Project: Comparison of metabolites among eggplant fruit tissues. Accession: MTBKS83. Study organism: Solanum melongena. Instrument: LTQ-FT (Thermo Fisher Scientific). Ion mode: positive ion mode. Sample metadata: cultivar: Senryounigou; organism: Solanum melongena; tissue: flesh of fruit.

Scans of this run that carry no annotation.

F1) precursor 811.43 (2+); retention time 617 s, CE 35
'1223.58' '41';
'1222.69' '69';
'1221.72' '80';
'1166.74' '37';
'1165.56' '177';
'1164.59' '305';
'1066.57' '92';
'1065.48' '135';
'994.59' '87';
'794.51' '53';
'793.64' '147';
'792.93' '50';
'789.50' '50';
'788.64' '194';
'787.80' '139';
'738.03' '102';
'737.09' '999';
'736.40' '892';
'728.54' '39';
'727.70' '115';
'723.50' '35';
'722.68' '311';
'681.49' '95';
'680.58' '639';
'679.86' '513';
'667.04' '65';
'666.17' '240';
'439.21' '44'

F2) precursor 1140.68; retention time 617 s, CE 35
'1123.67' '83';
'1122.65' '216';
'1121.69' '303';
'1084.61' '45';
'1083.64' '197';
'1082.65' '490';
'1081.61' '999';
'1053.71' '39';
'1011.66' '34'

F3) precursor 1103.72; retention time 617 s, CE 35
'1084.65' '140';
'1083.72' '161';
'1045.61' '72';
'1044.55' '252';
'1043.46' '324';
'988.63' '55';
'893.42' '80';
'892.27' '136';
'835.54' '36';
'834.43' '51';
'667.36' '43';
'666.34' '430';
'665.29' '999';
'648.40' '158';
'647.33' '186';
'632.39' '90';
'607.43' '49';
'536.37' '35';
'504.36' '40';
'486.28' '48';
'485.57' '80';
'339.27' '99'

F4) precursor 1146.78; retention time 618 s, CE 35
'1102.51' '187';
'1101.46' '999';
'1043.77' '31';
'665.28' '51'

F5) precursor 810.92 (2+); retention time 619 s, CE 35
'1223.60' '37';
'1222.58' '90';
'1221.61' '167';
'1166.66' '68';
'1165.62' '172';
'1164.62' '296';
'1066.60' '41';
'1065.52' '139';
'995.61' '44';
'994.62' '65';
'794.46' '41';
'793.64' '115';
'792.85' '64';
'789.37' '52';
'788.18' '362';
'738.06' '61';
'737.11' '999';
'736.40' '840';
'727.75' '97';
'723.58' '46';
'722.74' '282';
'681.03' '197';
'680.06' '848';
'667.12' '51';
'666.01' '280';
'538.43' '40';
'439.34' '40';
'308.29' '74'

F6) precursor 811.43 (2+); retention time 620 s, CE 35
'1222.70' '55';
'1221.59' '69';
'1165.60' '103';
'1164.58' '155';
'1066.61' '57';
'1065.46' '79';
'994.43' '41';
'793.59' '75';
'788.98' '31';
'788.20' '160';
'737.64' '166';
'736.64' '999';
'727.77' '41';
'722.68' '174';
'681.05' '104';
'680.10' '521';
'666.57' '83';
'665.86' '58';
'308.36' '31'

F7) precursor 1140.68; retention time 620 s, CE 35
'1123.80' '68';
'1122.64' '276';
'1121.67' '373';
'1111.67' '30';
'1084.64' '79';
'1083.67' '195';
'1082.63' '536';
'1081.60' '999';
'1054.69' '34';
'1010.48' '74'

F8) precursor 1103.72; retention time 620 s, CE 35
'1084.65' '208';
'1083.67' '215';
'1045.62' '88';
'1044.55' '205';
'1043.43' '344';
'970.52' '40';
'893.43' '37';
'892.45' '113';
'891.54' '51';
'874.93' '44';
'859.33' '38';
'834.47' '72';
'745.45' '38';
'667.52' '63';
'666.37' '446';
'665.38' '999';
'649.36' '56';
'648.40' '107';
'647.34' '176';
'632.33' '55';
'607.43' '102';
'536.39' '48';
'504.45' '41';
'487.48' '40';
'486.39' '176';
'485.45' '143';
'391.28' '50';
'339.32' '33'

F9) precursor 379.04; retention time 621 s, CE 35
'312.02' '321';
'311.06' '147';
'310.06' '999'

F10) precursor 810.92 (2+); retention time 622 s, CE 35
'1223.70' '37';
'1222.65' '64';
'1221.61' '97';
'1165.59' '114';
'1164.56' '173';
'1066.56' '47';
'1065.55' '91';
'994.56' '50';
'794.11' '43';
'793.19' '74';
'789.18' '38';
'788.16' '212';
'737.61' '193';
'736.65' '999';
'727.68' '53';
'722.60' '159';
'681.03' '117';
'680.10' '565';
'666.51' '112';
'665.77' '79'

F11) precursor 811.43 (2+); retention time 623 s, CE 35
'1221.59' '50';
'1166.68' '43';
'1165.64' '122';
'1164.55' '164';
'1066.47' '36';
'1065.43' '76';
'994.46' '42';
'794.66' '31';
'794.01' '43';
'793.24' '74';
'789.10' '30';
'788.12' '165';
'737.57' '225';
'736.64' '999';
'728.56' '36';
'727.62' '71';
'722.72' '128';
'681.55' '35';
'680.59' '261';
'679.88' '268';
'666.10' '167'

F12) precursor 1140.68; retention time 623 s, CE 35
'1124.73' '30';
'1123.79' '111';
'1122.63' '296';
'1121.68' '358';
'1112.19' '31';
'1084.67' '98';
'1083.63' '212';
'1082.66' '561';
'1081.68' '999';
'1011.68' '39';
'1010.75' '66';
'914.53' '31'
